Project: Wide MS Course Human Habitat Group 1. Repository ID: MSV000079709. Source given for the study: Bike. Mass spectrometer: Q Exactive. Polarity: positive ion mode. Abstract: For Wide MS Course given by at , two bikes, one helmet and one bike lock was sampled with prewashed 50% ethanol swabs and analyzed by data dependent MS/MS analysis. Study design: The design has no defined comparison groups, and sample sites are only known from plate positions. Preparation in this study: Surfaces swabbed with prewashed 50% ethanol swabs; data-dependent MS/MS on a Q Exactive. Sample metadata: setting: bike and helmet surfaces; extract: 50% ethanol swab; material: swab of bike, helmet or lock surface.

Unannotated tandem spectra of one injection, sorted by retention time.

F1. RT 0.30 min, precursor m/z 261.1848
261.1846: 100
149.0234: 46
235.1466: 5
187.1760: 5
150.0280: 5

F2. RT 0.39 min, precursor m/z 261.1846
261.1841: 100
149.0253: 35
205.1235: 14
90.0888: 4

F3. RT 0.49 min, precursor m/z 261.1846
149.0254: 100
205.1254: 25
219.1758: 19

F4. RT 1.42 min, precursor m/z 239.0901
239.0890: 100
163.0775: 59
221.0803: 57
181.0860: 51
179.0728: 47
89.0602: 44
95.0507: 43
99.0444: 42
193.0861: 41
109.0652: 35
105.0351: 33
123.0807: 30
135.0822: 28
195.1258: 28
203.0704: 26
111.0822: 26
223.1334: 25
175.0781: 25
133.0861: 24
125.0598: 24
93.0703: 24
217.9630: 22
81.0713: 22
95.0868: 21
165.0930: 21
221.1201: 20
107.0870: 20
194.9468: 19
105.0714: 18
97.0663: 18
147.0823: 17
153.0928: 17
151.0776: 17
181.0521: 17
119.0872: 17
109.1026: 17

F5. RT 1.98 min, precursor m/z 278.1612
136.0638: 100
149.0257: 90
260.1553: 47
261.1527: 14
109.0667: 12
178.0727: 12
99.0458: 11
185.0810: 10
164.0593: 10
225.0917: 9
213.0779: 9
158.9990: 9
234.1532: 9
95.0508: 9
123.0824: 8
98.9769: 8
222.0867: 7
97.0664: 7
211.0789: 7
147.1191: 7
225.1522: 7
107.0873: 7
207.1414: 6
261.1152: 6
143.1088: 6
237.0999: 6
81.0716: 6
95.0873: 6
150.0289: 6
221.0837: 6
151.0778: 6
111.0822: 6
83.0506: 6
137.0675: 6
85.0299: 6
135.0827: 6

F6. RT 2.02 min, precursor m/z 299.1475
299.1471: 100
99.0445: 42
86.0970: 41
95.0506: 37
109.0651: 36
155.0705: 33
181.0858: 30
281.1418: 30
123.0806: 26
87.0446: 25
97.0652: 24
181.0495: 22
95.0862: 21
101.0601: 20
81.0713: 20
153.0930: 20
151.0391: 19
195.1032: 19
107.0860: 18
135.0804: 18
139.0757: 18
111.0808: 17
165.0932: 16
123.1170: 15
171.1258: 15
263.1323: 15
121.0665: 15
93.0703: 15
177.0921: 14
83.0505: 14
137.0615: 14
199.0989: 14
123.0444: 14
151.0771: 14
183.0793: 13
177.0570: 13

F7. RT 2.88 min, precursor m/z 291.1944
123.0807: 100
99.0445: 99
127.1119: 96
109.0651: 86
125.0963: 79
95.0861: 79
163.1116: 76
107.0860: 74
149.0961: 69
145.1012: 65
119.0857: 63
123.0443: 61
135.0805: 59
93.0703: 58
139.0389: 57
273.1892: 55
85.0654: 54
133.1012: 53
109.1015: 53
147.1170: 51
81.0705: 49
121.1014: 48
127.0755: 48
189.1304: 46
155.1066: 46
105.0702: 45
171.1169: 44
95.0496: 41
86.0979: 40
221.0450: 39
165.0932: 38
135.1186: 38
159.1168: 35
137.0961: 35
99.0809: 34
205.1224: 33

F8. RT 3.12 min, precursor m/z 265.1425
265.1415: 100
99.0445: 51
151.0754: 43
249.1524: 37
109.0652: 35
209.1174: 35
105.0339: 34
123.0806: 32
152.0832: 31
95.0507: 31
231.1382: 30
135.0805: 28
249.1158: 27
107.0860: 27
121.1014: 26
121.0651: 26
191.1065: 26
247.1330: 26
166.0625: 26
95.0860: 26
93.0704: 25
145.1012: 25
205.1254: 24
119.0857: 24
179.1067: 23
161.0984: 23
149.0962: 22
105.0703: 21
131.0857: 20
167.1068: 20
165.0909: 20
85.0654: 20
163.1118: 20
81.0713: 20
133.1012: 20
189.0912: 19

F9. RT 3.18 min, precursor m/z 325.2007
325.2039: 100
99.0445: 85
137.0598: 84
163.0752: 70
149.0233: 60
109.0651: 59
251.1617: 56
123.0806: 53
95.0860: 52
125.0962: 51
107.0858: 50
135.0805: 46
95.0496: 46
93.0704: 46
97.0652: 37
81.0704: 37
119.0857: 36
151.0754: 36
111.0807: 36
133.0648: 35
137.0978: 34
121.0650: 34
181.0495: 33
307.1951: 33
289.1846: 33
149.0961: 32
99.0809: 31
133.1029: 31
165.0911: 31
153.0909: 31
127.1118: 31
121.1014: 31
145.1012: 30
105.0702: 30
163.1116: 30
127.0754: 29

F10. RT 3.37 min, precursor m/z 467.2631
467.2604: 100
449.2516: 13
351.1770: 13
99.0444: 12
165.0904: 10
109.0652: 8
251.1247: 8
409.2180: 7
125.0978: 7
95.0859: 7
365.1927: 7
265.1412: 7
95.0496: 7
149.0964: 7
123.0807: 6
93.0705: 6
107.0870: 6
315.1201: 5
135.0806: 5
183.1042: 5
81.0706: 5
125.0598: 5
123.0433: 5
391.2162: 5
325.1614: 5
105.0704: 4
309.1725: 4
133.1011: 4
127.0770: 4
85.0661: 4
163.1140: 4
137.0614: 4
83.0505: 4
161.0982: 4
109.1028: 4
153.0930: 4

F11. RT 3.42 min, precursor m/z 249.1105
249.1144: 100
123.0805: 18
99.0445: 17
133.1013: 16
93.0703: 16
107.0858: 16
105.0704: 14
109.0652: 14
107.0495: 14
233.1534: 13
145.1031: 13
85.0662: 12
121.0650: 12
125.0967: 12
131.0857: 12
147.1167: 11
135.0822: 11
149.0235: 11
81.0705: 10
175.1118: 10
95.0860: 10
151.1136: 10
159.0805: 10
189.1280: 10
95.0506: 10
163.1119: 9
119.0857: 9
231.1379: 9
191.1062: 9
149.0961: 9
121.1013: 9
173.0962: 9
189.0908: 8
173.1328: 7
161.0960: 7
187.0753: 7

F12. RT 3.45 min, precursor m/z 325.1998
99.0445: 100
183.1016: 93
123.0806: 86
149.0234: 82
125.0962: 71
267.1590: 64
95.0860: 63
107.0858: 61
109.0651: 60
93.0704: 58
97.0652: 53
135.0804: 52
165.0910: 52
91.0547: 51
81.0705: 50
83.0497: 50
86.0969: 49
95.0496: 47
119.0858: 46
137.0597: 45
149.0961: 45
127.1119: 45
291.1636: 42
109.1015: 42
121.1014: 42
99.0809: 41
111.0807: 40
127.0755: 40
137.0961: 40
163.1140: 40
309.1747: 39
289.1843: 39
133.1012: 38
273.1528: 38
153.0930: 38
151.1117: 37

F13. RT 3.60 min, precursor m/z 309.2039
99.0445: 100
123.0806: 73
291.2002: 68
137.0597: 66
125.0962: 63
107.0859: 62
162.0676: 58
163.1117: 58
109.0651: 57
121.1013: 53
205.1222: 48
109.1016: 48
107.0495: 48
127.1118: 48
83.0497: 46
127.0771: 46
93.0703: 45
133.0666: 45
81.0704: 44
135.0805: 42
235.0751: 41
209.1568: 40
99.0809: 40
119.0857: 40
105.0702: 40
85.0653: 40
151.1116: 39
95.0859: 38
149.0254: 38
149.0960: 35
133.1013: 35
161.0597: 33
125.0613: 33
147.0804: 33
153.0931: 32
147.1169: 32

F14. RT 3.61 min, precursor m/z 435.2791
435.2770: 100
377.2310: 6
417.2628: 5
167.0700: 5
109.1015: 4
335.1831: 4
173.1174: 4
125.0962: 4
181.0496: 3
99.0444: 3
95.0859: 3
109.0655: 3
107.0858: 3
217.1425: 3
93.0703: 3
95.0495: 2
155.1067: 2
149.0596: 2
153.0907: 2
251.1248: 2
123.0806: 2
121.0649: 2
97.1015: 2
209.0803: 2
97.0653: 2
119.0859: 2
81.0704: 2
275.1481: 2
85.0653: 2
127.0755: 2
149.0959: 2
123.0440: 2
418.2623: 2
177.0543: 2
165.0906: 2
137.0594: 2

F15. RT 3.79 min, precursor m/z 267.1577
267.1565: 100
209.1171: 21
81.0713: 19
249.1486: 19
95.0860: 18
107.0858: 17
121.1013: 17
99.0445: 17
109.0650: 17
123.0806: 16
93.0704: 16
191.1064: 14
85.0653: 13
167.1090: 13
165.1275: 12
231.1378: 12
125.0962: 12
99.0819: 12
97.0652: 12
119.0871: 12
111.0806: 12
149.0962: 11
147.1187: 11
95.0496: 11
125.0599: 11
105.0714: 10
109.1015: 10
133.1012: 10
145.1030: 10
135.0804: 9
149.1328: 9
101.0602: 9
207.1371: 9
163.1139: 9
151.0753: 8
83.0497: 8

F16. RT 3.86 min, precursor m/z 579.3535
579.3523: 100
167.0700: 9
463.2673: 9
125.0977: 8
95.0496: 6
521.3107: 6
107.0859: 6
137.0598: 6
165.0902: 5
181.0493: 5
191.0708: 5
184.0735: 5
109.0650: 5
123.0805: 5
561.3422: 5
83.0497: 5
99.0455: 5
177.0550: 4
153.0909: 4
127.0771: 4
465.2906: 4
95.0869: 4
437.2590: 4
149.0984: 4
81.0712: 4
149.0615: 4
151.0408: 4
135.0819: 4
363.2204: 4
337.2048: 4
93.0713: 4
145.1031: 4
125.0613: 4
97.0663: 3
379.2155: 3
355.1236: 3

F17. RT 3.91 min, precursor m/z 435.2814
435.2778: 100
377.2305: 8
209.0804: 7
167.0701: 7
125.0963: 6
99.0446: 5
149.0597: 5
107.0860: 5
181.0494: 5
95.0859: 5
129.0184: 5
177.0547: 4
109.0652: 4
181.0860: 4
95.0496: 4
81.0705: 4
123.0806: 4
153.0909: 4
111.0806: 4
417.2675: 4
93.0705: 4
165.0912: 3
119.0860: 3
121.0649: 3
149.0961: 3
133.1010: 3
85.0653: 3
101.0601: 3
109.1016: 3
208.0724: 3
121.1014: 3
135.0804: 3
183.1031: 3
127.0752: 3
167.1066: 3
137.0963: 3

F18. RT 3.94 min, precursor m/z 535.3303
535.3289: 100
125.0962: 8
137.0597: 6
517.3176: 5
309.1669: 5
107.0858: 5
251.1254: 5
335.1829: 5
109.0650: 5
419.2444: 4
477.2882: 4
123.0808: 4
149.0960: 4
81.0705: 4
379.2083: 4
227.1279: 4
519.3370: 4
95.0859: 3
133.1013: 3
109.1014: 3
93.0703: 3
97.0653: 3
111.0807: 3
135.0807: 3
153.0907: 3
95.0496: 3
167.0697: 3
99.0446: 3
151.0751: 3
119.0861: 3
121.1015: 3
137.0962: 2
478.2911: 2
387.2066: 2
193.1234: 2
97.1023: 2

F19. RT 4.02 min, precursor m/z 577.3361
577.3350: 100
125.0962: 16
97.0662: 13
111.0807: 11
227.1312: 11
107.0859: 11
95.0860: 10
141.0929: 10
123.0822: 9
99.0444: 9
109.0663: 9
93.0704: 9
95.0496: 9
463.2668: 9
139.0755: 8
83.0498: 8
83.0861: 7
135.0806: 7
97.1017: 7
149.0963: 7
401.2162: 7
521.3142: 6
175.0986: 6
81.0705: 6
167.0700: 6
153.0931: 6
363.2171: 6
109.1017: 6
559.3242: 6
379.2101: 6
165.0911: 6
189.1146: 5
79.0556: 5
121.0666: 5
461.2590: 5
145.1032: 5

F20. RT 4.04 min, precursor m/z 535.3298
535.3287: 100
125.0961: 8
335.1820: 7
107.0859: 7
137.0596: 5
309.1660: 5
517.3201: 5
109.0651: 5
123.0804: 5
477.2871: 5
227.1272: 4
379.2100: 4
401.2170: 4
95.0860: 4
419.2451: 4
393.2271: 4
81.0703: 4
95.0495: 4
149.0961: 4
93.0704: 4
109.1015: 3
133.1012: 3
121.1010: 3
125.0599: 3
97.1017: 3
99.0444: 3
135.0804: 3
143.1067: 3
111.0809: 3
97.0652: 3
251.1242: 3
163.0747: 3
127.1122: 3
163.1117: 3
151.0743: 3
85.0654: 3

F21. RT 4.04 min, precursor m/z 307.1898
307.1937: 100
291.2003: 56
149.0233: 53
123.0806: 50
99.0445: 49
95.0496: 39
109.0652: 39
95.0860: 39
107.0859: 38
121.1014: 37
221.1170: 36
135.0805: 35
93.0704: 34
99.0808: 31
81.0705: 31
125.0962: 31
119.0857: 30
289.1844: 30
121.0664: 28
273.1895: 28
133.1012: 28
161.0961: 28
193.1222: 28
248.1685: 27
125.0599: 27
163.1117: 27
137.0614: 26
149.0963: 26
179.1066: 25
85.0653: 24
153.0909: 24
205.1224: 23
127.1118: 23
97.0652: 23
137.0963: 22
109.1015: 22

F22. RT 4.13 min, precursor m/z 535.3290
535.3278: 100
125.0963: 9
477.2839: 9
335.1826: 7
137.0599: 7
107.0857: 7
419.2419: 6
227.1266: 6
123.0804: 5
393.2271: 5
93.0703: 5
109.0651: 5
111.0808: 5
517.3182: 4
81.0704: 4
99.0443: 4
109.1014: 4
119.0859: 4
379.2090: 4
97.0652: 4
309.1684: 4
95.0860: 4
133.1011: 4
191.1058: 4
95.0496: 4
149.0961: 4
85.0654: 4
184.0729: 4
163.1114: 4
83.0861: 4
177.0554: 3
135.0807: 3
121.1012: 3
151.0756: 3
189.1137: 3
143.1079: 3

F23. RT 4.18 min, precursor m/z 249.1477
249.1504: 100
93.0714: 23
121.0650: 23
137.0596: 22
135.0806: 18
107.0858: 18
95.0859: 16
233.1575: 16
147.1168: 15
109.1017: 15
133.1014: 15
95.0495: 15
145.1013: 15
85.0654: 15
81.0704: 14
99.0444: 14
119.0857: 14
131.0873: 13
105.0702: 13
111.0808: 13
125.0971: 13
109.0663: 12
149.0966: 12
121.1015: 12
153.0908: 11
151.1119: 11
91.0557: 10
123.0820: 10
99.0810: 10
193.0136: 9
163.1142: 9
175.1120: 9
161.0957: 9
191.1073: 9
231.1417: 9
169.1223: 9

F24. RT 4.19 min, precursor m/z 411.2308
411.2355: 100
125.0963: 32
107.0859: 29
81.0712: 26
240.1595: 25
93.0704: 24
109.1015: 24
123.0821: 23
99.0444: 23
95.0860: 22
109.0652: 21
121.1028: 21
127.1120: 20
149.0233: 20
83.0497: 18
95.0506: 18
149.0982: 18
111.0808: 17
129.0184: 17
85.0653: 17
133.1013: 17
97.0653: 16
151.1119: 16
119.0857: 15
155.1066: 14
153.0909: 14
135.0806: 14
163.1117: 14
183.1044: 14
179.1067: 13
105.0703: 13
145.1015: 13
97.1018: 13
189.1301: 13
205.1226: 12
165.0909: 12

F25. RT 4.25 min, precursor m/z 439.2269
439.2279: 100
95.0860: 16
107.0859: 12
109.1014: 12
125.0978: 11
99.0445: 10
93.0704: 10
227.1311: 10
95.0496: 9
149.0234: 9
211.0943: 9
81.0706: 9
133.1029: 9
119.0872: 8
149.0962: 8
163.1119: 8
109.0663: 8
111.0820: 8
123.0805: 7
83.0505: 7
195.1026: 7
267.1246: 7
251.1296: 7
127.1121: 6
213.1117: 6
135.0820: 6
97.0653: 6
151.1120: 6
161.0965: 6
121.1015: 6
83.0869: 6
145.1009: 6
99.0809: 6
129.0185: 5
135.1187: 5
97.1016: 5

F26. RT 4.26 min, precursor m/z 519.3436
519.3371: 100
99.0445: 10
125.0962: 10
107.0859: 9
81.0705: 6
109.0664: 6
93.0704: 6
184.0731: 6
149.0962: 6
123.0807: 5
133.1011: 5
121.1012: 5
95.0869: 5
153.0910: 5
461.2941: 5
97.1016: 5
227.1273: 5
109.1016: 5
111.0807: 5
105.0702: 5
501.3222: 5
83.0499: 4
143.1068: 4
163.1114: 4
97.0651: 4
135.0804: 4
95.0496: 4
189.1141: 4
119.0872: 4
121.0653: 4
85.0654: 4
137.0960: 4
137.0598: 3
155.1068: 3
503.3415: 3
159.1192: 3

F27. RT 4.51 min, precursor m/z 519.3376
519.3371: 100
125.0962: 13
107.0858: 13
81.0706: 9
99.0444: 9
109.1014: 8
95.0860: 8
121.1011: 8
93.0702: 8
461.2912: 7
123.0806: 7
149.0962: 6
109.0650: 6
95.0496: 6
133.1009: 6
119.0857: 6
105.0704: 6
97.0652: 5
227.1309: 5
153.0929: 5
83.0496: 5
135.0805: 5
167.1089: 5
163.1117: 5
127.1120: 5
363.2134: 5
111.0807: 4
501.3293: 4
147.1166: 4
97.1016: 4
145.1015: 4
139.0753: 4
121.0651: 4
79.0549: 4
161.0982: 4
83.0868: 4

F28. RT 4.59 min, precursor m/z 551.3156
125.0962: 100
107.0859: 83
95.0860: 77
99.0455: 71
109.1016: 62
81.0704: 62
227.1310: 61
419.2401: 55
149.0981: 53
165.0906: 52
97.1017: 51
97.0663: 50
109.0664: 50
93.0705: 49
123.0438: 48
189.1148: 47
193.1236: 45
335.1815: 44
111.0808: 43
133.1014: 42
83.0861: 42
121.1028: 42
123.0805: 42
137.0961: 42
309.1716: 40
119.0874: 40
163.1120: 40
249.1465: 39
251.1250: 39
184.0731: 38
95.0506: 37
153.0930: 37
83.0504: 35
191.1076: 35
127.1132: 35
105.0715: 35

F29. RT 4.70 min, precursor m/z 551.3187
125.0962: 100
107.0859: 98
95.0860: 79
81.0705: 74
149.0963: 68
93.0704: 68
109.1016: 66
123.0808: 61
95.0506: 58
193.1208: 57
97.1017: 56
109.0653: 55
99.0445: 55
135.0807: 55
227.1309: 51
83.0497: 47
133.1013: 46
153.0910: 46
119.0871: 46
191.1054: 44
123.0424: 44
165.0928: 42
137.0962: 41
189.1144: 39
163.1115: 39
127.0753: 39
249.1497: 38
111.0819: 36
97.0662: 35
79.0555: 35
121.1026: 34
105.0715: 33
127.1133: 33
149.0251: 33
147.1187: 31
143.1085: 31

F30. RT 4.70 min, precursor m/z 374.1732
107.0871: 100
95.0860: 94
125.0978: 92
81.0705: 83
93.0714: 77
109.1015: 76
149.0234: 70
155.1067: 66
127.1118: 59
105.0702: 57
149.0962: 57
123.0821: 55
109.0652: 50
95.0506: 48
133.1029: 46
121.1015: 46
135.0805: 45
83.0869: 44
145.1011: 43
99.0457: 43
85.0655: 42
119.0870: 41
111.0820: 38
97.0662: 38
99.0818: 37
167.1086: 37
135.1185: 37
151.1137: 36
165.0932: 36
97.1027: 35
79.0557: 35
163.1139: 33
141.0926: 33
311.2272: 33
83.0505: 31
153.0928: 31

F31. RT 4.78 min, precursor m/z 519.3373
519.3336: 100
125.0961: 12
107.0858: 12
95.0860: 10
109.1014: 10
149.0593: 9
81.0704: 8
93.0703: 8
119.0857: 8
97.0652: 7
95.0495: 7
123.0806: 7
133.1009: 7
111.0806: 7
135.0802: 7
109.0653: 6
149.0963: 6
121.1014: 5
147.1168: 5
145.1010: 5
153.0909: 5
143.1068: 5
83.0498: 5
161.0955: 5
227.1259: 5
163.1120: 5
99.0445: 5
83.0861: 4
167.1068: 4
137.1326: 4
85.0653: 4
123.0421: 4
461.2870: 4
135.1170: 4
97.1018: 4
137.0962: 4

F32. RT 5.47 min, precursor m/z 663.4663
663.4647: 100
107.0859: 2
95.0860: 1
543.3869: 1
81.0705: 1
109.1015: 1
89.0602: 1
125.0962: 1
121.1014: 1
97.1016: 1
184.0735: 1
93.0705: 1
133.1012: 1
137.1343: 1
227.1313: 1
544.3921: 1
135.1169: 1
189.1146: 1
163.1141: 1
149.0961: 1
147.1169: 1
119.0871: 1
83.0862: 1
133.0862: 1
145.1011: 1
111.0809: 1

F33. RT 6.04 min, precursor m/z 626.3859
501.3756: 100
502.3788: 35
546.4051: 22
545.4017: 21
547.4072: 7
89.0602: 6
503.3826: 5
133.0875: 3
95.0861: 2

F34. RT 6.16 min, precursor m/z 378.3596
89.0602: 100
151.0964: 72
133.0875: 23
85.1026: 18
361.3371: 14
81.0711: 5
109.1021: 4
152.1009: 4
95.0868: 4
337.1089: 4
90.0642: 4
97.1021: 4
362.3398: 3
107.0863: 3
87.0450: 3
302.6771: 3
367.7668: 3
110.0730: 3
99.0565: 3
94.0671: 2

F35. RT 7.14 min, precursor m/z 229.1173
188.1082: 100
147.0683: 71
187.0978: 46
189.1141: 43
148.0888: 40
188.0942: 37
149.0841: 24
106.0402: 24
147.0807: 19
190.1102: 16
163.1000: 16
161.0844: 15
211.1293: 14
173.0849: 14
202.1124: 14
122.0729: 14
110.0729: 14
107.0620: 13
148.0754: 12
81.0461: 11
130.9683: 11
165.0107: 11
95.0619: 11
146.0728: 10
120.0574: 10
149.0722: 9
212.0952: 8
213.1157: 7
137.0830: 7
151.0995: 5
136.0883: 5
108.0569: 5
150.0925: 5
191.1192: 4
206.1052: 4
121.0771: 4

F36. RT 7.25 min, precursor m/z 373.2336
327.2266: 100
90.9772: 70
328.2305: 27
373.2392: 21
327.1924: 6
329.2508: 4
136.9017: 4

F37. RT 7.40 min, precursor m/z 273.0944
273.0941: 100
174.0112: 8
150.1042: 8
165.0102: 6
109.0776: 6
110.0727: 6
233.0780: 4
161.0838: 3
167.0083: 3
231.1395: 3
97.0772: 3
122.0727: 3
175.1004: 3
148.0883: 3
232.1582: 2
232.0712: 2
203.1461: 2
111.0811: 2
136.0886: 2
163.1003: 2
149.0835: 2
230.1413: 2
177.1148: 2
124.0883: 2
189.1148: 2
83.0614: 2
151.9426: 2
229.1208: 2
190.1116: 2
121.1020: 2
97.0661: 2
171.8296: 1
201.1659: 1
144.0789: 1
129.8984: 1

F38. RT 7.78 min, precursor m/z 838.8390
226.9514: 100
90.9781: 51
158.9641: 46
362.9272: 24
430.9212: 16
286.9947: 12
80.9488: 9
216.9246: 6
105.0713: 5
294.9423: 4
81.0348: 4
79.0553: 4
83.0506: 4
227.9573: 4
95.0500: 3
286.7445: 3
121.0292: 3
182.9052: 3
324.6749: 3
96.0365: 3
84.0975: 3
